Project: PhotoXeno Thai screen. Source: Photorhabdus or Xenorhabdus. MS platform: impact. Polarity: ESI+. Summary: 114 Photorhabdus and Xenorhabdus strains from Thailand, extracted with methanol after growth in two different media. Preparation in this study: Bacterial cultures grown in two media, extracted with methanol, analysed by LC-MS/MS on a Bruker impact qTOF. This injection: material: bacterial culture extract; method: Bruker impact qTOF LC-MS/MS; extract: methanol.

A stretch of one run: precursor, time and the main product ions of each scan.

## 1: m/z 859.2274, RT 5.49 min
STRONG at m/z 136.0611, 348.0703.
WEAK at m/z 97.0272, 126.0542, 137.0636, 232.0826, 349.0725, 350.0753, 410.0258, 540.0343, 541.0372, 647.2255, 859.2280.

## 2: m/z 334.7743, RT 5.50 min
STRONG at m/z 100.1110, 128.1065.
WEAK at m/z 101.1140, 114.0908, 142.0858, 156.1010, 157.0643, 185.1655, 199.1796, 202.1917, 213.1598, 227.1760, 241.1914, 334.7747.

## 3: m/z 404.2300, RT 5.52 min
STRONG at m/z 307.2115, 307.7114, 400.2502, 400.7508, 401.2516.
WEAK at m/z 133.0850, 144.0764, 159.0927, 188.0705, 213.1342, 251.1696, 379.2443, 392.2350, 401.7516.

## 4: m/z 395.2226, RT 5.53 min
STRONG at m/z 300.2028, 307.2107, 393.2426.
WEAK at m/z 109.0747, 133.0853, 144.0767, 159.0916, 166.0900, 188.0701, 205.0971, 213.1347, 300.7051, 392.2532, 392.7525.

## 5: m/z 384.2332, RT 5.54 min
STRONG at m/z 134.0265.
WEAK at m/z 100.1111, 102.0665, 114.0902, 118.0678, 124.0799, 133.0857, 135.0294, 142.0860, 165.9989, 173.0423, 201.0549, 285.0746, 348.7774.

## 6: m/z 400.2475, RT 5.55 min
STRONG at m/z 400.2502.
WEAK at m/z 109.0750, 112.0857, 159.0919, 188.0706, 196.1078, 205.0972, 213.1341, 251.1701, 253.1656, 298.2227, 307.2109, 307.7122, 308.2133.

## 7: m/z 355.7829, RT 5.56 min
STRONG at m/z 100.1109.
WEAK at m/z 101.1141, 114.0905, 128.1064, 142.0858, 156.1014, 199.1804, 227.1777, 241.1911, 244.2133, 340.2603, 343.2813, 354.2762, 355.7858.

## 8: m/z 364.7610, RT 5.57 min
STRONG at m/z 100.1109, 114.0903, 118.0676, 142.0856, 357.2968.
WEAK at m/z 128.1065, 156.1012, 217.1367, 227.1766, 231.1523, 259.1482, 343.2814, 358.2142, 364.7640.

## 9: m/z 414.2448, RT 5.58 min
STRONG at m/z 133.0851, 134.0263, 144.0766, 392.2536, 392.7548, 414.2487.
WEAK at m/z 166.0902, 177.1121, 188.0699, 188.1036, 210.1169, 221.1397, 299.2136, 393.2566.

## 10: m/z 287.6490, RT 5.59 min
STRONG at m/z 120.0834, 128.1063, 141.0891.
WEAK at m/z 126.0838, 132.1011, 150.0940, 159.0439, 170.1397, 173.0604, 201.0546, 215.1067, 222.1237, 264.1454, 281.1724.

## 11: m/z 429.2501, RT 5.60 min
STRONG at m/z 126.0537, 136.0608, 144.0654, 233.1361, 250.1440, 251.1470, 348.0706, 408.1848, 425.2114, 426.2129, 429.2532.
WEAK at m/z 215.1064, 216.1102, 232.1331.

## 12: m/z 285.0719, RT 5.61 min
STRONG at m/z 120.0835, 128.1082, 141.0893, 159.0446.
WEAK at m/z 103.0530, 111.0906, 112.0496, 126.0836, 131.0487, 154.0617, 173.0598, 215.1069, 222.1233, 281.1725.

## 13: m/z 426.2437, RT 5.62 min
STRONG at m/z 215.1065, 232.1331, 250.1435, 407.1813, 424.2073.
WEAK at m/z 159.0443, 233.1175, 233.1355, 251.1471, 274.0709, 348.1443, 390.1547, 406.1968, 408.1811.

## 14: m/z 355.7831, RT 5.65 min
STRONG at m/z 100.1108.
WEAK at m/z 101.1141, 114.0905, 128.1063, 142.0855, 156.1016, 185.1648, 199.1804, 213.1600, 227.1765, 244.2126, 340.2596, 354.2762, 355.7862.

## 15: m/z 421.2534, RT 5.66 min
STRONG at m/z 232.1331, 250.1436, 407.1808.
WEAK at m/z 149.0592, 159.0441, 176.0561, 176.0693, 215.1066, 233.1174, 251.1470, 274.0710, 372.1439, 390.1546, 408.1663.

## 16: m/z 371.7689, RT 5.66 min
STRONG at m/z 100.1109, 118.0677.
WEAK at m/z 101.1155, 114.0906, 128.1062, 142.0856, 156.1011, 199.1808, 213.1593, 227.1797, 231.1523, 259.1472, 357.2955, 371.7707.

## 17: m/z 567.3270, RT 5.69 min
STRONG at m/z 133.0855, 177.1127, 201.1028, 249.1069, 262.0750, 362.1815.
WEAK at m/z 133.0313, 155.0723, 199.0974, 261.0681, 417.2569, 425.1919, 550.2527, 567.3244.

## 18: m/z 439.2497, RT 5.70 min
STRONG at m/z 133.0853, 144.0758, 177.1139, 188.0718, 232.1357, 250.1420, 351.1529, 391.2444, 391.7452, 398.2527, 415.2471, 415.7478, 425.1919, 437.2411.

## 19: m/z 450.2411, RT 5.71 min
STRONG at m/z 102.0662, 133.0854, 155.0982, 177.1118, 447.1733.
WEAK at m/z 124.0792, 131.0689, 146.0938, 199.1257, 221.1400, 425.1882, 447.2573, 448.1768, 450.2468.

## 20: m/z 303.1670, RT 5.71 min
STRONG at m/z 215.0698, 243.0654, 250.1442, 261.0765.
WEAK at m/z 114.0542, 157.0641, 159.0463, 187.0764, 215.1054, 216.0723, 232.1311, 244.0678, 262.0777, 285.0736.

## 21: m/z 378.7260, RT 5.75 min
STRONG at m/z 285.6898, 378.7296.
WEAK at m/z 114.0902, 115.0858, 142.0857, 159.0917, 188.0709, 205.0966, 220.1425, 229.1479, 233.1626, 256.1664, 286.1917, 300.2032.

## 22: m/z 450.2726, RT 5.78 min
STRONG at m/z 104.0511, 112.0863, 124.0794, 133.0855, 136.0598, 155.0983, 250.1437, 272.1513, 425.1926, 447.1729, 448.1746.
WEAK at m/z 201.0532, 232.1339, 391.0721.

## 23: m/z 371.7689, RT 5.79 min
STRONG at m/z 100.1111, 114.0907, 118.0676, 128.1064, 129.1024, 130.0856, 143.1172, 147.1124, 171.1122, 185.1649, 213.1596, 260.1967.
WEAK at m/z 142.0861, 156.1017.

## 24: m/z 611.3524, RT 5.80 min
STRONG at m/z 133.0854.
WEAK at m/z 95.0473, 99.0424, 111.0429, 113.0588, 131.0690, 134.0879, 155.0709, 177.1117, 199.0964, 221.1382, 239.1518, 243.1226, 331.1753.

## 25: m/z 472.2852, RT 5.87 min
STRONG at m/z 133.0858, 177.1112, 297.0754, 313.7517, 314.2519, 469.2200, 470.2202.
WEAK at m/z 102.0655, 124.0793, 146.0930, 155.0991, 157.0642, 314.7549, 379.2452.

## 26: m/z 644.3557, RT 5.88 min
STRONG at m/z 133.0857, 177.1123, 261.1298, 407.1807, 425.1924, 430.2513, 430.7544, 644.3596.
WEAK at m/z 131.0710, 221.1372, 327.1319, 334.1392, 437.2360, 481.2619.

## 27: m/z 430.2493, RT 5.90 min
STRONG at m/z 430.2524.
WEAK at m/z 120.0470, 159.0916, 188.0707, 205.0967, 251.1469, 253.1659, 256.1111, 273.1383, 281.1717, 337.2127, 337.7137, 338.2137, 426.1949.

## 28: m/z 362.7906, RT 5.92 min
STRONG at m/z 100.1108.
WEAK at m/z 101.1140, 114.0903, 128.1062, 142.0855, 156.1015, 199.1802, 213.1967, 227.1764, 241.1920, 244.2120, 354.2763, 357.2970, 362.7946.

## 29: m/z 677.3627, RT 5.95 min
STRONG at m/z 133.0853, 177.1120, 677.3657.
WEAK at m/z 131.0697, 134.0885, 155.0698, 195.1221, 221.1387, 239.1491, 243.1221, 283.1748, 287.1493, 327.2007, 371.2279.

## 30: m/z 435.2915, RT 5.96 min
STRONG at m/z 133.0845, 141.0540, 143.1173, 171.1138, 339.1946, 431.2541, 431.7552, 435.2945.
WEAK at m/z 183.1165, 195.1201, 197.1312, 213.1596, 326.2430, 340.1971.

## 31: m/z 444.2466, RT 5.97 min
STRONG at m/z 326.2436, 398.2532, 398.7541, 422.2548, 422.7558.
WEAK at m/z 101.0701, 128.1063, 156.1014, 185.1644, 213.1599, 305.2140, 399.2571, 423.2573, 444.2504.

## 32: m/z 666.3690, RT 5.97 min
STRONG at m/z 133.0847, 177.1112, 349.1841, 407.1801, 422.2537, 662.3547, 666.3763.
WEAK at m/z 95.0484, 155.0699, 221.1368, 437.2395, 481.2609, 525.2865, 526.2944.

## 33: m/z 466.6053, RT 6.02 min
STRONG at m/z 133.0852, 177.1119.
WEAK at m/z 95.0481, 111.0424, 113.0594, 151.0958, 155.0987, 195.1234, 221.1372, 239.1497, 283.1756, 327.1998, 371.2286, 459.2810.

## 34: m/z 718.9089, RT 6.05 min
STRONG at m/z 133.0852, 177.1123.
WEAK at m/z 131.0692, 134.0886, 155.0698, 175.0968, 195.1232, 221.1378, 239.1487, 283.1746, 287.1486, 327.2017, 371.2274, 415.2531.

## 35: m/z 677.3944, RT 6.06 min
STRONG at m/z 133.0851, 392.1819.
WEAK at m/z 131.0690, 171.1144, 173.0215, 177.1121, 217.1334, 245.1294, 285.1466, 295.1264, 343.1645, 393.1876, 505.2694, 675.3669.

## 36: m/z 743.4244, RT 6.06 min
STRONG at m/z 133.0853, 177.1124.
WEAK at m/z 113.0592, 131.0697, 134.0892, 155.0702, 175.0960, 221.1390, 283.1756, 287.1483, 327.2015, 740.3957, 740.9207, 741.4255.

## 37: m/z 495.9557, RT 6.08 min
STRONG at m/z 133.0853, 177.1123.
WEAK at m/z 113.0588, 131.0694, 134.0887, 155.0986, 195.1226, 221.1384, 239.1495, 283.1761, 327.2021, 371.2275, 415.2541, 495.9588.

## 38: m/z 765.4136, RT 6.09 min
STRONG at m/z 133.0853, 765.4153.
WEAK at m/z 111.0432, 131.0695, 134.0888, 175.0964, 177.1121, 221.1382, 243.1220, 283.1756, 754.4254, 762.4085, 762.9349, 763.4346.

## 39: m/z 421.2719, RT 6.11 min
STRONG at m/z 404.2533.
WEAK at m/z 100.1104, 149.0231, 159.0912, 188.0708, 215.1071, 232.1329, 250.1431, 311.2134, 328.2346, 395.7383, 404.7556, 407.1800, 421.2734.

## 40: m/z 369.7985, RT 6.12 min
STRONG at m/z 100.1109.
WEAK at m/z 101.1142, 128.1065, 147.1130, 156.1019, 171.1506, 185.1646, 213.1576, 213.1969, 260.1980, 335.7456, 354.2763, 368.2916, 369.8018.

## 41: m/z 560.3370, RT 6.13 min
STRONG at m/z 133.0853, 177.1123, 404.2548.
WEAK at m/z 102.0660, 124.0801, 131.0695, 140.0814, 144.0755, 155.0986, 390.1531, 404.7530, 425.1934, 481.2625, 543.1467.

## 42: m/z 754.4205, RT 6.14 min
STRONG at m/z 133.0852, 177.1133, 439.2068, 754.4221.
WEAK at m/z 134.0265, 305.1560, 335.7472, 349.1844, 392.2529, 393.2070, 404.2523, 404.7542, 481.2619, 569.3132.

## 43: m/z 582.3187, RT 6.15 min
STRONG at m/z 124.0780, 133.0852, 155.0992, 177.1126, 378.2057, 566.2752, 567.2766.
WEAK at m/z 102.0663, 199.1248, 221.1387, 270.1119, 379.2087, 404.2530, 406.2005.

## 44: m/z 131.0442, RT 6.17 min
STRONG at m/z 103.0530.
WEAK at m/z 95.0478, 102.0455, 104.0565, 105.0436, 106.0474, 129.0435, 131.0481.

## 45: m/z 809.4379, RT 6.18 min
STRONG at m/z 809.4402.
WEAK at m/z 131.0697, 133.0853, 134.0892, 175.0973, 177.1119, 221.1387, 349.1833, 393.2087, 481.2608, 798.4500, 798.9511, 806.9642, 807.4646.

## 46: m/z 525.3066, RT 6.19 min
STRONG at m/z 133.0853, 177.1122, 352.1500.
WEAK at m/z 134.0894, 175.0960, 195.1231, 221.1387, 239.1492, 283.1747, 327.2015, 353.0694, 371.2276, 459.2784, 525.3098.

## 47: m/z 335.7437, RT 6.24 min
STRONG at m/z 117.0697, 131.0484, 139.0495, 143.0848, 157.0644, 171.1494, 175.0322, 187.0067, 205.0173, 260.1980, 277.0799, 321.0698.
WEAK at m/z 128.1060, 185.1643.

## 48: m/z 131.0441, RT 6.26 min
STRONG at m/z 103.0532.
WEAK at m/z 95.0479, 96.0506, 102.0450, 104.0565, 105.0435, 106.0468.

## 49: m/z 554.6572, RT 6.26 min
STRONG at m/z 133.0854, 177.1124.
WEAK at m/z 113.0590, 131.0700, 134.0878, 155.0986, 175.0969, 221.1386, 239.1499, 283.1755, 327.2014, 371.2274, 415.2540, 554.6619.

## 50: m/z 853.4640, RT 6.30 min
STRONG at m/z 133.0850, 177.1126, 853.4686.
WEAK at m/z 113.0588, 131.0704, 157.0852, 175.0964, 221.1390, 283.1754, 331.1722, 422.2564, 437.1913, 850.9939, 851.4927.

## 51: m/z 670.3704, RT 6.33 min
STRONG at m/z 124.0797, 133.0851, 155.0980, 177.1118, 221.1378, 670.3751.
WEAK at m/z 102.0664, 131.0700, 134.0899, 146.0927, 199.1251, 243.1521, 265.1655, 309.1886.

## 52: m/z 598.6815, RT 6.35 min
STRONG at m/z 133.0853, 177.1123.
WEAK at m/z 102.0657, 113.0588, 134.0886, 155.0693, 175.0964, 221.1377, 239.1479, 283.1750, 327.2021, 371.2267, 415.2527, 598.6846.

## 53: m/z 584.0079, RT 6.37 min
STRONG at m/z 133.0853, 177.1120.
WEAK at m/z 155.0990, 157.0847, 175.0962, 195.1219, 221.1384, 239.1492, 283.1767, 327.1991, 371.2261, 449.1925, 466.2236, 584.0133.

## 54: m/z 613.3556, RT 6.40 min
STRONG at m/z 133.0854, 177.1120.
WEAK at m/z 113.0586, 124.0795, 131.0689, 133.0594, 139.0734, 175.0968, 221.1388, 283.1747, 303.1911, 327.2008, 459.2785, 613.3596.

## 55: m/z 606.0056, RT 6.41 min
STRONG at m/z 303.1910.
WEAK at m/z 133.0601, 268.1539, 285.1807, 286.1647, 287.1678, 304.1944, 305.1968.

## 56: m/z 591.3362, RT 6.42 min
STRONG at m/z 133.0856, 177.1108, 303.1897, 589.3206.
WEAK at m/z 102.0663, 160.0419, 175.0950, 239.1465, 286.1664, 304.1981, 341.1507, 342.1482, 440.8494, 473.9388.

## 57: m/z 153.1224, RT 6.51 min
STRONG at m/z 103.0530, 105.0434, 105.0685.
WEAK at m/z 95.0474, 100.9408, 102.0450, 104.0559, 106.0722, 115.0536, 116.0578, 120.0508, 128.0600, 131.0489, 132.0518.

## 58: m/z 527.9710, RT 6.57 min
STRONG at m/z 133.0851, 144.0766, 155.0982, 166.0900, 177.1120, 188.1026, 221.1382, 352.1495.
WEAK at m/z 102.0663, 124.0799, 146.0933, 199.1250, 210.1173, 232.1293.

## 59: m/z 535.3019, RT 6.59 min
STRONG at m/z 102.0663, 124.0799, 133.0851, 155.0984, 177.1121, 199.1249, 221.1388.
WEAK at m/z 131.0694, 146.0932, 168.1067, 178.1158, 190.1198, 243.1517, 265.1646.

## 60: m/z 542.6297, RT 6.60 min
STRONG at m/z 102.0665, 124.0802, 133.0854, 144.0762, 146.0928, 155.0985, 166.0901, 177.1123, 188.1037, 199.1253, 221.1384.
WEAK at m/z 210.1168, 232.1287, 254.1435.

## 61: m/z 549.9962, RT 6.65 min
STRONG at m/z 102.0665, 124.0795, 133.0854, 146.0937, 155.0986, 177.1122, 199.1255, 221.1382.
WEAK at m/z 131.0699, 166.0905, 168.1066, 243.1514, 265.1644, 309.1916.

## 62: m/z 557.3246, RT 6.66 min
STRONG at m/z 133.0852, 144.0758, 155.0988, 166.0906, 177.1122, 188.1027, 221.1385.
WEAK at m/z 102.0663, 124.0802, 146.0924, 199.1232, 210.1178, 232.1286, 254.1425.

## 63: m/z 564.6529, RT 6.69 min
STRONG at m/z 102.0662, 124.0796, 133.0854, 146.0931, 155.0990, 177.1122, 199.1256, 221.1384.
WEAK at m/z 168.1073, 190.1183, 243.1509, 265.1641, 287.1774, 309.1915.

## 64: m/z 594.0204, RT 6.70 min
STRONG at m/z 102.0662, 124.0797, 133.0853, 146.0932, 155.0984, 177.1122, 199.1252, 221.1384.
WEAK at m/z 117.0904, 166.0900, 168.1069, 188.1032, 243.1508, 265.1644.

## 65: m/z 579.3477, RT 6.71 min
STRONG at m/z 102.0663, 124.0796, 133.0852, 155.0986, 177.1123, 199.1249, 221.1389.
WEAK at m/z 117.0891, 131.0695, 144.0757, 146.0931, 168.1072, 243.1522, 265.1658.

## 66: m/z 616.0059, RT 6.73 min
STRONG at m/z 133.0854, 144.0763, 166.0901, 177.1124, 188.1030, 616.0096.
WEAK at m/z 102.0660, 146.0934, 155.0984, 199.1252, 210.1159, 221.1384, 232.1293, 614.3588.

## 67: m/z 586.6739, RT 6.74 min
STRONG at m/z 133.0848, 144.0762, 146.0933, 177.1116, 199.1242, 326.1570.
WEAK at m/z 102.0666, 124.0796, 155.0978, 166.0898, 168.1057, 188.1030, 221.1401, 254.1417.

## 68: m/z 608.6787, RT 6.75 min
STRONG at m/z 124.0796, 133.0851, 155.0985, 177.1120, 199.1249, 221.1383, 304.1750.
WEAK at m/z 102.0665, 134.0441, 146.0929, 243.1510, 265.1647, 286.1648, 305.1786.

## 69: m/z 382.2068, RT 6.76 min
STRONG at m/z 109.0634, 134.0450, 171.1178, 188.0712, 199.1123, 217.1210, 304.1752, 308.9738, 309.1851, 322.1785, 376.2073, 379.2445, 379.7467, 382.2074.

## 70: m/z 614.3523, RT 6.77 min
STRONG at m/z 102.0666, 124.0806, 133.0852, 144.0763, 166.0899, 177.1127, 188.1027, 221.1386, 232.1295.
WEAK at m/z 155.0982, 199.1253, 210.1163, 243.1510, 265.1662.

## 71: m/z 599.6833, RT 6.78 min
STRONG at m/z 133.0851, 144.0760, 155.0991, 177.1126, 188.1021, 221.1387, 340.2601, 354.2756.
WEAK at m/z 102.0662, 124.0786, 199.1232, 232.1296, 304.1736, 467.3615.

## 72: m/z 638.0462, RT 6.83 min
STRONG at m/z 102.0662, 124.0801, 133.0851, 146.0931, 155.0986, 177.1125, 199.1254, 221.1384, 243.1516.
WEAK at m/z 117.0898, 134.0880, 168.1078, 265.1649, 309.1900.

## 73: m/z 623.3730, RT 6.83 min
STRONG at m/z 102.0665, 124.0798, 133.0850, 146.0934, 155.0985, 168.1071, 177.1123, 199.1251, 221.1388, 243.1529.
WEAK at m/z 221.0907, 265.1651, 359.0871, 492.3139.

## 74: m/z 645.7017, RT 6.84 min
STRONG at m/z 102.0662, 124.0797, 133.0848, 144.0759, 155.0984, 166.0903, 177.1118, 188.1025, 645.6959.
WEAK at m/z 146.0929, 210.1161, 221.1401, 232.1300, 265.1656.

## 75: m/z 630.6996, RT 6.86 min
STRONG at m/z 102.0655, 124.0800, 133.0853, 144.0746, 146.0945, 168.1080, 177.1114, 221.1379, 449.1893.
WEAK at m/z 145.0712, 155.0986, 188.1021, 393.2571, 503.1053.

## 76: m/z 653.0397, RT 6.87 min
STRONG at m/z 124.0802, 133.0853, 155.0985, 177.1125, 199.1259, 221.1383, 265.1637.
WEAK at m/z 102.0667, 131.0696, 146.0937, 166.0900, 168.1067, 243.1513, 392.2525.

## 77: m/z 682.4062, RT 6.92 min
STRONG at m/z 102.0656, 124.0794, 133.0851, 155.0987, 177.1124, 199.1253, 221.1386, 265.1657.
WEAK at m/z 146.0940, 168.1065, 243.1516, 309.1928, 326.2442, 439.3277.

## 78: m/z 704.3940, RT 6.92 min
STRONG at m/z 124.0800, 133.0851, 144.0768, 166.0899, 177.1125, 188.1028, 210.1157, 221.1379, 254.1422, 704.3976.
WEAK at m/z 102.0664, 155.0983, 199.1241, 232.1289.

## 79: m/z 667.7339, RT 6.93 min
STRONG at m/z 102.0661, 117.0896, 124.0802, 133.0845, 144.0761, 146.0934, 155.0990, 166.0896, 168.1078, 177.1119, 199.1248, 221.1382, 265.1648.
WEAK at m/z 243.1507.

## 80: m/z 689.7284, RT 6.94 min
STRONG at m/z 133.0848, 155.0993, 166.0913, 177.1132, 188.1035, 430.1462.
WEAK at m/z 103.0382, 124.0794, 144.0753, 168.1057, 199.1264, 221.1392, 243.1493, 254.1419.

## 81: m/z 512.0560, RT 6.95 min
STRONG at m/z 102.0664, 124.0799, 133.0852, 146.0926, 155.0987, 177.1120, 221.1383.
WEAK at m/z 168.1065, 190.1185, 199.1252, 243.1527, 265.1639, 287.1283, 508.2707.

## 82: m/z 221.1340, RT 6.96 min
STRONG at m/z 115.0529, 128.0608, 141.0692, 152.0613, 153.0697, 154.0773, 178.0779, 179.0855, 181.0642, 182.0724.
WEAK at m/z 103.0529, 117.0687, 129.0680, 134.9560.

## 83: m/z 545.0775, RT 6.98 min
STRONG at m/z 102.0663, 124.0799, 133.0853, 146.0934, 155.0986, 177.1122, 199.1257, 221.1382.
WEAK at m/z 144.0762, 166.0898, 168.1068, 190.1205, 243.1515, 265.1651.

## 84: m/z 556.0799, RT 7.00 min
STRONG at m/z 102.0663, 124.0795, 133.0853, 146.0931, 155.0986, 177.1122, 199.1254, 221.1383.
WEAK at m/z 134.0876, 166.0902, 168.1069, 190.1201, 243.1510, 265.1644.

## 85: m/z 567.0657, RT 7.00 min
STRONG at m/z 102.0664, 124.0799, 133.0853, 146.0931, 155.0987, 177.1122, 221.1386.
WEAK at m/z 144.0762, 166.0894, 168.1068, 188.1030, 199.1252, 243.1517, 265.1651.

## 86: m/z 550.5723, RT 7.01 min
STRONG at m/z 102.0669, 124.0797, 133.0852, 146.0932, 155.0983, 177.1122, 188.1038, 199.1254, 221.1389.
WEAK at m/z 144.0759, 166.0891, 168.1065, 243.1522, 265.1659.

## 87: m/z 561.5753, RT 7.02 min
STRONG at m/z 102.0663, 124.0799, 133.0851, 146.0927, 155.0986, 177.1125, 199.1250, 221.1380.
WEAK at m/z 144.0763, 166.0903, 168.1068, 188.1027, 210.1163, 243.1507.

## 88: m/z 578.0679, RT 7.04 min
STRONG at m/z 102.0664, 124.0798, 133.0852, 146.0933, 155.0984, 177.1122, 199.1254, 221.1384.
WEAK at m/z 166.0897, 168.1066, 188.1033, 243.1515, 265.1646, 309.1902.

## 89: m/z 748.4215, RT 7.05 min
STRONG at m/z 133.0855, 146.0942, 177.1106, 243.1529, 317.2064, 589.3509, 589.8522.
WEAK at m/z 102.0656, 117.0906, 133.0607, 144.0771, 221.1387, 318.2116, 590.3570.

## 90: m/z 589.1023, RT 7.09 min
STRONG at m/z 102.0660, 124.0799, 133.0852, 146.0929, 155.0984, 177.1125, 199.1252, 221.1384.
WEAK at m/z 117.0904, 168.1075, 190.1199, 243.1517, 265.1644, 309.1910.

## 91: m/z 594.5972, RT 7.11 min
STRONG at m/z 102.0666, 124.0802, 133.0854, 146.0933, 155.0984, 177.1119, 199.1257, 221.1384.
WEAK at m/z 144.0766, 166.0907, 188.1032, 210.1169, 243.1516, 265.1641.
